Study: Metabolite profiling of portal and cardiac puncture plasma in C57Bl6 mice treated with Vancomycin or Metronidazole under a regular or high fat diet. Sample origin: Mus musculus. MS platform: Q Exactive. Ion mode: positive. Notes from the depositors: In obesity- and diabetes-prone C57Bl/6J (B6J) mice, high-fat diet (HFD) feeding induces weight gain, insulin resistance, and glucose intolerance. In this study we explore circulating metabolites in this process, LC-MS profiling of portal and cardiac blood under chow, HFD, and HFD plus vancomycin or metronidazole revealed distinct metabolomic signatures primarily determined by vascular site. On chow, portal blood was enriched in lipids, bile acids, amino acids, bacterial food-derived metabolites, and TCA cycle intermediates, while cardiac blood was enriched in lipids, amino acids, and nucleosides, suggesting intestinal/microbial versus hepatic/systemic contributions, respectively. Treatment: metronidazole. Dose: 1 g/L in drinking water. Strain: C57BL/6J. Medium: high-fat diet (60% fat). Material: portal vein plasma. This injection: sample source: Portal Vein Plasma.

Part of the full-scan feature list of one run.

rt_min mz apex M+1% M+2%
7.53 437.083 1.7e5 - -
7.53 505.070 1.5e5 - -
7.53 75.100 5.5e5 - -
7.53 301.109 4.7e5 13 -
7.54 119.089 1.4e6 3 -
7.54 309.159 4.0e5 13 -
7.54 374.060 1.7e5 - -
7.54 163.047 1.5e5 - -
7.54 377.146 7.0e5 14 -
7.54 125.129 4.4e5 - -
7.54 123.055 3.8e5 11 -
7.54 572.367 2.3e5 - -
7.54 178.992 2.2e5 - -
7.54 581.433 1.9e5 34 -
7.54 169.093 1.6e5 - -
7.55 306.073 1.3e6 9 -
7.55 238.086 5.3e5 4 -
7.55 81.017 3.4e5 - -
7.55 293.111 3.4e5 14 -
7.55 448.219 1.8e5 - -
7.55 550.384 1.6e5 - -
7.55 171.103 2.8e5 18 -
7.55 786.593 1.8e5 - -
7.55 442.047 1.6e5 - -
7.56 75.100 6.3e5 - -
7.56 143.153 5.7e5 9 -
7.56 385.196 2.0e5 - -
7.56 115.122 1.8e5 - -
7.56 127.086 1.7e5 - -
7.57 658.304 3.2e5 30 12
7.57 590.318 1.9e6 31 -
7.57 164.929 1.5e6 - -
7.57 130.086 2.7e5 - -
7.57 403.173 1.7e5 - -
7.57 578.414 1.7e5 39 -
7.58 470.157 3.6e5 18 -
7.59 118.122 1.4e6 7 -
7.59 402.169 1.0e6 - -
7.59 148.096 4.1e5 10 -
7.59 614.335 3.2e5 26 -
7.59 606.291 1.9e5 33 -
7.59 164.929 2.5e6 - -
7.59 132.101 8.2e5 - -
7.59 216.983 1.9e5 - -
7.60 173.020 6.1e5 - -
7.60 195.002 2.9e5 - -
7.60 300.902 1.9e5 - -
7.60 260.184 2.1e6 13 1
7.60 232.916 6.4e5 - -
7.60 570.350 3.8e5 - -
7.60 463.268 1.7e5 49 -
7.61 167.153 4.5e5 14 -
7.61 548.370 3.8e5 - -
7.61 124.937 3.4e5 - -
7.62 262.905 6.0e5 - -
7.62 284.887 2.6e5 - -
7.62 88.112 2.0e5 - -
7.62 574.381 1.9e5 - -
7.62 90.976 2.7e6 - -
7.62 132.101 9.8e5 7 -
7.62 552.399 9.5e5 32 6
7.62 183.974 2.5e5 - -
7.62 279.132 1.8e5 - -
7.62 239.147 1.6e5 27 -
7.62 245.074 6.1e5 - -
7.62 195.122 4.8e5 - -
7.63 566.318 2.4e6 33 -
7.63 126.136 9.7e5 - -
7.63 144.981 2.8e5 - -
7.63 100.111 2.4e5 - -
7.63 140.999 2.4e5 - -
7.63 206.039 2.0e5 - -
7.63 146.979 1.7e5 - -
7.64 396.162 3.2e5 15 6
7.64 151.096 2.6e5 - -
7.64 144.065 2.4e5 - -
7.64 106.086 2.2e5 - -
7.65 162.075 2.6e6 7 -
7.65 103.130 2.1e5 - -
7.65 560.365 2.1e5 41 -
7.65 634.304 2.1e5 36 -
7.65 122.924 1.9e5 - -
7.65 538.384 1.6e6 30 7
7.65 550.384 8.7e5 30 -
7.65 401.259 3.2e5 38 -
7.65 248.890 2.6e5 - -
7.65 572.366 2.0e5 34 -
7.65 612.320 1.6e5 40 -
7.66 242.924 6.5e5 3 9
7.66 510.353 2.4e5 32 -
7.66 650.278 1.6e5 47 -
7.66 158.921 1.5e6 - -
7.66 174.895 1.1e6 - -
7.66 180.903 1.0e6 - -
7.66 124.922 1.2e6 - -
7.66 443.270 5.3e5 40 -
7.66 264.863 3.4e5 - -
7.66 628.294 1.6e5 26 -
7.67 196.877 1.5e6 - -
7.67 198.875 2.5e5 - -
